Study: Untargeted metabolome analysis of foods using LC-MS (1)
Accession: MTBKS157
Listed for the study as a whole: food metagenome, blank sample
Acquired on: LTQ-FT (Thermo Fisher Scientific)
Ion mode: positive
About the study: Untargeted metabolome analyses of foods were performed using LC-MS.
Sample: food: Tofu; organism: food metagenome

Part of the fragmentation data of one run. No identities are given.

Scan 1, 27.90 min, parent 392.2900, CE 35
120.9424 16
149.0218 100
150.0199 73
166.9203 23
168.0167 24
230.2179 48
278.9767 46
279.9230 98
350.9081 23
374.2356 41

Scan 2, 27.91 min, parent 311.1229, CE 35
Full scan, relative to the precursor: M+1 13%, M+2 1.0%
135.9852 3
136.9921 2
164.9765 16
166.0210 17
182.0809 79
183.0097 100
248.9817 3
266.1667 1
294.1875 6
295.1884 14

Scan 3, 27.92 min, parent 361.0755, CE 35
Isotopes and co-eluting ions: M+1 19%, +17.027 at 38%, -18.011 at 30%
150.8312 32
172.8317 16
212.9995 17
214.1022 18
280.0299 57
282.9380 21
306.9870 6
319.0825 54
342.9124 100
344.0204 6

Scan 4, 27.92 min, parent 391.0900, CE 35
148.9495 100
166.8771 55
181.0220 15
187.1750 3
244.1666 3
278.8808 84
326.2723 11
356.3166 5
373.2946 9
374.4582 5

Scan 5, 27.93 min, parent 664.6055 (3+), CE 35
874.7267 39
1908.1517 55
1935.5183 46
1960.9696 70
1966.8704 100
1969.1595 93
1977.5038 83
1979.6200 21
1981.8051 20
1986.1252 27

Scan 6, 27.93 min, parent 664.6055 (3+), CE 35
652.9528 25
681.6414 71
745.6539 44
810.3434 56
874.7639 91
1923.0060 38
1968.8046 32
1978.6422 100
1981.3220 23
1993.6776 44

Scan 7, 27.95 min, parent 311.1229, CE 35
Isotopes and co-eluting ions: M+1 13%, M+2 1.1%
136.0703 6
136.9934 4
164.9539 18
166.0279 15
182.0304 92
183.0703 100
248.0838 2
249.1565 3
294.2290 9
295.2193 13

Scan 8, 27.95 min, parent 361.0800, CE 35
150.9640 3
203.2283 4
212.9998 32
228.1672 3
279.0551 4
284.7898 5
297.2110 10
298.1081 5
313.2876 4
342.7870 100

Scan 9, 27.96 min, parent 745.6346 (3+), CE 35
809.4744 19
1928.3951 100
1934.0208 45
1962.9584 40
1966.7009 27
1982.1398 34
1987.3082 44
1992.2795 24
1994.3318 32
1998.0652 33

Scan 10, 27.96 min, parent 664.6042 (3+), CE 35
652.8711 31
681.5405 76
682.5364 15
745.7831 39
810.2217 35
874.5872 100
875.5416 19
1929.4476 27
1951.8549 30
1993.0315 15

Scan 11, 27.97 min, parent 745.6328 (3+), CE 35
809.6337 49
874.1434 35
1889.8993 40
1918.3196 70
1945.9095 36
1950.9504 43
1964.6007 78
1971.0907 100
1975.1869 37
1990.1453 79

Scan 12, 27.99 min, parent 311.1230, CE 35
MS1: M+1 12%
136.0267 4
137.0529 5
164.9963 16
165.9905 18
181.9769 86
182.9958 100
249.0670 4
273.9867 1
294.0519 7
295.1448 14

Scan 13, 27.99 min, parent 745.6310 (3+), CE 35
809.6417 48
874.1754 63
938.9814 26
1003.1912 19
1954.9290 20
1960.6183 30
1972.0232 23
1980.0764 100
1982.9103 77
1989.6818 91

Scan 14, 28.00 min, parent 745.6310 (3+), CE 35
809.6896 9
874.1518 7
938.8080 12
1946.3591 13
1957.0509 13
1968.7000 12
1969.3171 9
1973.1985 14
1992.4923 7
1995.5446 100

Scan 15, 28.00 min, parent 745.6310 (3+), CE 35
728.0552 50
809.6921 100
874.1793 65
939.5411 52
1914.6122 65
1945.7911 92
1951.3971 63
1961.5691 92
1974.5155 58
1996.5228 71

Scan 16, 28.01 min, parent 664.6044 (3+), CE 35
681.5955 31
745.5981 21
874.7446 68
1895.4708 14
1900.7711 14
1919.5051 24
1950.4132 27
1967.0237 100
1974.1998 40
1978.9576 47

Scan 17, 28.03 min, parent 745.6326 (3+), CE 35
734.2662 7
736.6872 6
809.6865 10
874.1357 12
938.6973 9
1955.9354 100
1973.1063 14
1981.8546 8
1986.9349 6
1994.4910 7

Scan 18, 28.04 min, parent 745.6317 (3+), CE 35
809.5037 37
874.4302 30
939.0994 18
1849.9349 43
1923.3043 24
1969.8925 26
1977.2614 57
1986.8270 44
1988.0896 100
1992.6661 45

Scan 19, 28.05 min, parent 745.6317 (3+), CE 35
938.5241 34
1822.2250 36
1836.8214 46
1937.1067 35
1957.0085 76
1970.0374 57
1979.0900 45
1980.4528 100
1984.4969 77
1985.9852 71

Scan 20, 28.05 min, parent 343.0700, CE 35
151.0581 100
209.2123 19
211.1054 29
258.2075 57
298.2152 14
301.9076 11
307.0222 12
310.0917 13
314.0728 38
324.9970 92

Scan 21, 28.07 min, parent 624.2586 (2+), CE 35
588.8419 19
591.2952 13
591.9350 27
601.4637 13
610.4623 52
613.8567 18
615.6381 100
754.6712 19
1119.4536 45
1120.5547 19

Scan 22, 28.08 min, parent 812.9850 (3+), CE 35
789.0390 39
1895.6881 26
1921.2638 23
1959.8132 27
1961.8290 21
1972.2350 22
1976.4445 66
1982.2367 100
1986.6820 79
1997.5452 23

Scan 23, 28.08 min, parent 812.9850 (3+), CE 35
789.0320 76
1883.8622 72
1918.9260 34
1922.5446 43
1924.1542 43
1959.0699 37
1978.8134 85
1979.9368 84
1994.9098 100
1999.4340 33

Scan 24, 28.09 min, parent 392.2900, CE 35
148.8988 91
149.9618 41
167.0300 35
167.9809 22
261.1233 32
278.7771 42
279.9313 55
303.0804 25
327.0860 100
374.2361 17

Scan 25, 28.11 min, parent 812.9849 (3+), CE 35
789.0873 33
1884.0431 20
1919.8549 36
1921.6024 21
1948.9877 70
1955.2770 25
1969.7228 33
1975.4323 44
1981.2043 100
1996.2902 26

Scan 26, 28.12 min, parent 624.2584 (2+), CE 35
516.1096 14
593.7049 13
601.6832 14
606.4293 39
610.6155 17
615.5540 100
903.4523 11
1004.5655 15
1119.4778 29
1120.4915 18

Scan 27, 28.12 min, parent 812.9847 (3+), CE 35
789.2138 81
853.1725 31
917.7608 28
982.3352 30
1906.8507 16
1953.9772 34
1974.8522 19
1989.3401 27
1992.5226 20
1994.8552 100

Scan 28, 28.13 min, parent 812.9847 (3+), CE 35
789.1633 100
790.0425 22
852.9472 17
917.6960 32
982.9389 17
1046.7952 16
1858.6410 14
1872.7450 21
1949.5770 15
1986.3075 15

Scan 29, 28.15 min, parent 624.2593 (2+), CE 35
516.6008 10
562.8369 10
566.8948 11
601.3734 10
606.6392 27
607.3874 10
610.4302 22
615.7164 100
903.5063 29
1120.4635 11

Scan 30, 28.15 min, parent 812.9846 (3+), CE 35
789.1644 100
844.3674 18
853.2635 26
917.6702 24
982.2844 23
1046.8447 18
1942.7327 53
1970.1125 17
1970.8693 29
1972.1359 18

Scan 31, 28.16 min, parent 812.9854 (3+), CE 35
789.1778 48
1881.3544 22
1896.4154 24
1943.6473 100
1953.5428 39
1968.4996 41
1973.6000 36
1978.6249 69
1982.9120 33
1997.2887 47

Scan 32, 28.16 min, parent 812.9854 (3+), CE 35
789.1602 100
790.0133 32
852.9670 20
853.7681 25
917.6431 23
982.3914 24
1955.6760 32
1959.8425 23
1982.9738 29
1999.3243 20

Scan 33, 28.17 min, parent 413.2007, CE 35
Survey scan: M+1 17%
215.0938 25
220.7867 14
224.0824 19
249.9820 27
251.0902 100
308.8353 67
339.7501 33
394.7077 19
395.3952 41
406.7726 78

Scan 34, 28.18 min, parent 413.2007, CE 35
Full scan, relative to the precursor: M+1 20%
250.8809 100
281.2738 12
301.1660 36
309.0276 42
325.1752 10
371.8690 41
376.9387 33
377.6654 11
401.8540 99
403.7927 10

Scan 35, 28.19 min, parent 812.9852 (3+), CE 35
789.1756 46
1936.6112 88
1941.3466 32
1945.6921 46
1948.5105 100
1970.1141 60
1974.4725 85
1985.0045 42
1993.6644 83
1995.0956 64

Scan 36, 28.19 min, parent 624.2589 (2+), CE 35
484.9507 12
489.1349 11
516.3586 15
572.0838 11
606.6894 30
615.5872 100
616.5189 36
903.3921 17
1119.4097 36
1120.4473 21

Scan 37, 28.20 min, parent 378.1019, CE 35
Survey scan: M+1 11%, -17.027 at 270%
261.9413 11
264.1295 56
271.9970 16
301.1096 7
335.0483 13
342.3701 68
360.1085 66
360.8958 100
368.0979 13
369.3022 10

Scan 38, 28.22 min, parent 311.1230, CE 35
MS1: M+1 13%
135.9610 4
147.0266 1
165.0118 19
182.0661 100
248.1429 1
293.0425 4
294.1411 11

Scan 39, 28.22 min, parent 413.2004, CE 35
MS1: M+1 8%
129.1119 21
159.1079 24
250.7858 100
308.7672 80
326.1924 11
334.8050 30
337.1034 34
366.8050 44
372.8833 16
377.1294 67

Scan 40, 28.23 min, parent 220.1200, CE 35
89.9378 23
115.8419 2
166.0346 1
174.0498 5
184.0753 25
202.0445 100

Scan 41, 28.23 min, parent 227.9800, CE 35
186.8455 100
209.1245 2
210.0910 3

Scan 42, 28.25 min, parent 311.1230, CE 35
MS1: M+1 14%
136.0385 4
165.0523 16
181.9788 100
248.1793 2
293.1758 5
294.1241 8

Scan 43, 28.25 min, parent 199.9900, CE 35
70.0532 2
83.9577 1
96.9617 1
157.0018 2
158.8323 100
164.1689 3
176.9529 1
182.0919 5
195.1628 2

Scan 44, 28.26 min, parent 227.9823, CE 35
164.1675 2
168.9413 2
181.0965 2
182.0195 6
186.9336 100
200.0705 2
209.1780 3
209.9710 9
210.9535 1

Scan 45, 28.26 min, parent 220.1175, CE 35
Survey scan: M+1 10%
71.8789 1
89.9666 17
115.9089 3
174.0658 4
184.1098 26
199.1630 1
202.0421 100

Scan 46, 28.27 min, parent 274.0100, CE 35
121.1138 16
156.8820 24
162.9767 25
227.0435 21
231.9356 32
232.9663 62
238.0402 26
253.1173 43
255.2968 14
256.1826 100

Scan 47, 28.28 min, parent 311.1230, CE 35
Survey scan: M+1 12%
135.9674 4
164.9338 18
182.0059 100
248.0762 2
293.0824 4
294.1836 7

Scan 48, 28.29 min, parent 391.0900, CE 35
130.0798 8
148.9942 86
166.8958 38
180.9625 31
260.7248 24
278.8406 100
326.2574 73
372.9113 39
381.8138 12
382.4268 10

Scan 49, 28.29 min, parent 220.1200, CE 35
89.9133 21
115.9933 3
166.0418 1
174.0066 5
184.0678 26
202.0314 100
203.0422 1

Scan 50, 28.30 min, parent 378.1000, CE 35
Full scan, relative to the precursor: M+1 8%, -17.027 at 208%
145.0451 7
199.0697 4
304.2877 7
335.9029 7
337.2084 4
341.3186 5
342.8694 5
358.7516 8
360.8724 100
362.7237 18

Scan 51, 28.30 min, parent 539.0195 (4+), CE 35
497.4233 27
622.3422 32
623.1553 44
672.1274 84
1906.1957 38
1927.3488 47
1933.9651 100
1971.2546 34
1982.5682 77
1992.0823 100

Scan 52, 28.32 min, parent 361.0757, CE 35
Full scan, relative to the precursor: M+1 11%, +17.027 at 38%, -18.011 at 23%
150.8433 14
230.1241 5
231.1505 6
273.9891 5
280.3254 5
286.0884 8
314.9193 8
324.9263 3
343.0136 100
349.2773 10

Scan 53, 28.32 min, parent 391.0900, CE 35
148.9406 100
166.9642 19
181.0186 21
256.9532 11
260.2989 12
278.9483 100
307.0565 13
326.2239 16
381.7100 16
385.2396 78

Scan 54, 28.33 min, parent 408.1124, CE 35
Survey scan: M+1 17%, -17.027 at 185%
159.8399 14
294.9323 15
320.3682 12
345.1082 14
362.2368 12
364.3518 63
372.4015 6
376.3186 59
390.2418 100
391.0242 34

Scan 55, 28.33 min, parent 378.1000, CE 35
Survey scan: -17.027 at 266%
216.0937 6
286.2191 12
289.2647 9
304.1896 26
332.3176 14
360.2611 27
360.9112 100
363.0898 17
366.9314 38
369.3527 21

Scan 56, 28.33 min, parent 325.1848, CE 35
145.0674 4
162.8895 22
213.1766 1
268.1177 22
269.2487 100
281.0624 2

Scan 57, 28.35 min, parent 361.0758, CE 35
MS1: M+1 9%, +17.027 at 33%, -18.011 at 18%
151.0926 7
213.0823 7
280.1511 6
285.7347 10
308.8689 5
315.0274 24
325.2827 10
343.0293 100
343.9040 12
351.7691 8

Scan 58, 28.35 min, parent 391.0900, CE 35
148.9661 100
166.9428 34
181.1733 25
279.0004 72
326.3297 15
327.1035 6
345.2411 6
355.3909 4
361.3080 4
373.4233 9

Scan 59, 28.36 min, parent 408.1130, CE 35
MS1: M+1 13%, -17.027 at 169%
159.9841 27
279.2274 16
286.7566 11
361.9013 11
363.3614 12
364.1939 46
372.1831 18
389.3381 27
390.6518 100
399.0863 36

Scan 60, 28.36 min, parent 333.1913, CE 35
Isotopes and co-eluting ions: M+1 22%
129.0627 72
188.1216 17
205.0403 33
286.9224 16
288.1103 25
291.8798 11
298.3127 17
305.9362 11
315.1484 41
316.2114 100
